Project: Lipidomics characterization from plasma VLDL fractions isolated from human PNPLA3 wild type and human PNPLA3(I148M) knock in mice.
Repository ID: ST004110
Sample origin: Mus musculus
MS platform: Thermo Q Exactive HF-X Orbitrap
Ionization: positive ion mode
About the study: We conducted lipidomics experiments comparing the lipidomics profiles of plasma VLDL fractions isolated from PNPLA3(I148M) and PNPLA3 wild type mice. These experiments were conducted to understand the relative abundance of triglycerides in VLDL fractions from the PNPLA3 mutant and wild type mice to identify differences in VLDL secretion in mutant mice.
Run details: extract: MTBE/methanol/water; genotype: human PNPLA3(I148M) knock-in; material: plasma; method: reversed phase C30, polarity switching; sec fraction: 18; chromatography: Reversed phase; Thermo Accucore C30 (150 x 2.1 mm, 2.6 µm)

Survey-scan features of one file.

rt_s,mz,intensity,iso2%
1076,989.8626,3.2e6,25
1076,947.9120,1.1e6,23
1088,1054.2980,9.7e5,90
1108,967.8809,5.9e6,47
1108,989.8627,5.5e6,27
1108,984.9067,9.0e5,29
1108,1055.9449,6.1e5,28
1109,947.9122,1.3e6,25
1114,1128.3170,7.7e5,102
1135,328.2539,5.0e5,-
1159,355.2816,8.3e5,-
1174,942.7556,1.1e6,-
1176,992.7712,1.0e6,31
1177,679.5756,6.3e5,-
1183,327.2504,2.4e6,-
1188,968.7708,1.4e6,34
1190,413.2661,5.4e5,-
1192,868.7395,1.6e6,23
1192,873.6947,5.6e5,-
1193,408.3085,1.2e6,-
1194,918.7554,2.8e6,31
1194,892.7398,9.9e5,-
1194,923.7109,8.5e5,30
1198,894.7551,3.1e6,20
1198,899.7105,8.9e5,-
1199,949.7262,1.9e6,25
1199,1015.8090,7.1e5,27
1200,944.7711,7.7e6,24
1201,343.1726,1.9e6,-
1206,868.7396,1.9e6,-
1206,994.7856,6.5e5,41
1206,873.6951,5.1e5,-
1207,842.7232,6.7e5,-
1208,918.7553,1.0e6,-
1209,968.7709,2.0e6,37
1210,215.1254,9.2e5,-
1211,925.7264,1.4e6,-
1211,818.7238,1.4e6,19
1213,792.7084,6.4e5,-
1217,844.7394,3.5e6,17
1217,849.6947,8.9e5,21
1218,870.7552,1.3e7,20
1218,875.7106,2.8e6,19
1218,941.7923,1.2e6,26
1219,970.7857,1.6e6,-
1219,899.7106,1.4e6,-
1220,894.7551,6.9e6,-
1220,965.7921,5.9e5,-
1220,944.7703,3.0e6,-
1220,949.7263,5.0e5,-
1221,273.1670,9.7e5,-
1222,896.7704,2.0e7,21
1222,901.7256,3.8e6,22
1222,967.8073,1.9e6,21
1226,868.7396,7.8e5,-
1228,1017.8240,1.7e6,26
1229,946.7865,2.5e7,24
1229,870.7553,2.0e7,19
1229,951.7420,2.5e6,25
1229,941.7917,1.8e6,17
1229,968.9162,6.7e5,-
1229,832.7388,6.7e5,-
1229,908.7707,5.9e5,-
1229,589.6034,5.1e5,-
1230,920.7711,5.3e7,25
1230,925.7262,5.9e6,-
1230,991.8083,4.0e6,30
1230,875.7110,2.5e6,20
1230,941.7025,6.8e5,29
1230,973.8019,6.2e5,49
1230,230.1874,5.0e5,-
1234,858.7554,1.7e6,19
1234,884.7711,1.1e6,21
1235,844.7393,8.9e5,-
1239,927.7420,2.5e6,26
1240,993.8249,1.4e6,27
1241,896.7712,3.0e7,-
1241,922.7867,1.6e7,25
1241,901.7263,4.0e6,-
1241,908.7710,8.5e5,-
1242,967.8083,2.2e6,-
1242,794.7228,9.0e5,-
1244,972.8014,5.8e5,-
1245,867.6845,6.1e5,-
1246,846.7553,3.8e7,18
1246,851.7104,5.3e6,17
1246,917.7919,3.1e6,22
1246,369.3506,7.1e5,-
1247,820.7394,5.5e6,17
1247,934.7853,6.9e5,-
1247,825.6952,6.3e5,-
1249,903.7417,7.0e6,24
1249,898.7864,1.0e8,22
1249,969.8236,7.3e6,24
1249,224.6913,9.2e5,-
1249,919.7164,8.7e5,30
1249,965.8279,7.4e5,-
1249,224.6983,7.1e5,-
1249,224.9421,6.0e5,-
1249,281.1355,5.0e5,-
1249,246.1278,5.0e5,-
1250,872.7710,2.0e8,20
1250,943.8078,1.5e7,22
1250,915.8144,1.8e6,-
1250,893.7002,1.5e6,20
1250,939.8118,1.5e6,-
1250,218.1944,1.4e6,-
1250,218.4451,9.8e5,-
1250,575.5034,9.6e5,-
1250,747.5232,6.8e5,-
1250,914.8162,6.7e5,-
1251,877.7259,1.4e7,21
1251,218.1875,1.7e6,-
1251,218.4384,1.0e6,-
1251,928.7979,9.0e5,-
1251,1029.8817,8.4e5,-
1251,927.8085,8.4e5,-
1252,599.5029,7.4e5,-
1255,948.8022,1.3e7,-
1255,972.8008,1.8e6,-
1255,953.7583,1.1e6,-
1255,705.5859,4.9e5,-
1255,1019.8416,7.9e5,-
1256,922.7868,5.1e7,-
1256,927.7419,4.9e6,-
1256,993.8245,3.5e6,33
1256,700.6312,9.0e5,-
1256,815.7834,5.2e5,-
1257,910.7871,7.0e5,-
1257,808.7393,5.2e5,-
1259,896.7711,1.1e7,-
1259,974.8177,2.8e6,27
1259,250.1777,8.6e5,-
1259,967.8082,7.7e5,-
1260,886.7867,3.5e6,20
1260,901.7265,1.4e6,-
1260,891.7415,5.4e5,-
1261,860.7710,6.4e6,21
1261,865.7266,9.6e5,-
1261,851.6783,9.1e5,21
1264,996.8435,8.3e5,-
1264,912.8023,6.1e5,-
1265,929.7577,1.9e6,16
1266,924.8022,1.5e7,-
1266,903.7420,3.1e6,-
1266,969.8238,1.8e6,-
1267,898.7867,3.0e7,-
1268,950.8161,4.2e6,26
1268,217.1046,1.8e6,-
1269,872.7710,9.2e6,-
1270,900.8367,1.8e7,19
1270,834.7538,1.6e7,17
1270,850.7281,1.7e6,-
1270,207.7019,1.2e6,-
1270,667.6141,5.5e5,-
1271,829.7991,2.8e8,17
1271,828.7931,1.8e7,-
1271,570.5469,5.2e6,10
1271,231.1088,3.9e6,-
1271,207.4448,2.3e6,-
1271,207.4512,2.1e6,-
1271,872.8416,1.9e6,-
1271,856.8093,1.6e6,-
1271,882.8258,1.6e6,-
1271,523.4720,1.5e6,-
1271,885.8241,1.5e6,-
1271,207.6956,1.4e6,-
1271,871.8452,1.1e6,-
1271,897.8402,1.0e6,-
1271,899.8321,9.9e5,-
1271,986.9067,9.5e5,-
1271,896.8404,9.0e5,-
1271,498.4002,5.6e5,-
1271,833.7479,1.0e6,-
1271,827.7861,7.2e5,-
1272,367.3247,7.5e5,-
1273,900.8011,1.2e8,21
1273,971.8392,8.7e6,21
1273,822.7552,8.1e6,18
1273,905.7571,5.4e6,23
1273,225.2021,9.3e5,-
1273,893.7916,6.7e5,-
1273,225.4527,6.6e5,-
1273,936.8017,6.3e5,-
1273,225.4463,6.0e5,-
1273,921.7321,5.5e5,-
1273,336.3106,5.4e5,-
1274,349.2947,1.9e6,-
1274,225.1952,1.2e6,-
1274,666.6596,9.0e5,-
1274,967.8427,6.2e5,-
1274,224.8971,5.2e5,-
1275,789.6832,1.2e6,-
1275,796.7406,1.1e6,-
1276,874.7867,3.8e8,20
1276,945.8235,2.8e7,20
1276,681.6509,5.1e6,-
1276,218.6915,3.2e6,-
1276,218.6983,3.0e6,-
1276,917.8300,2.4e6,-
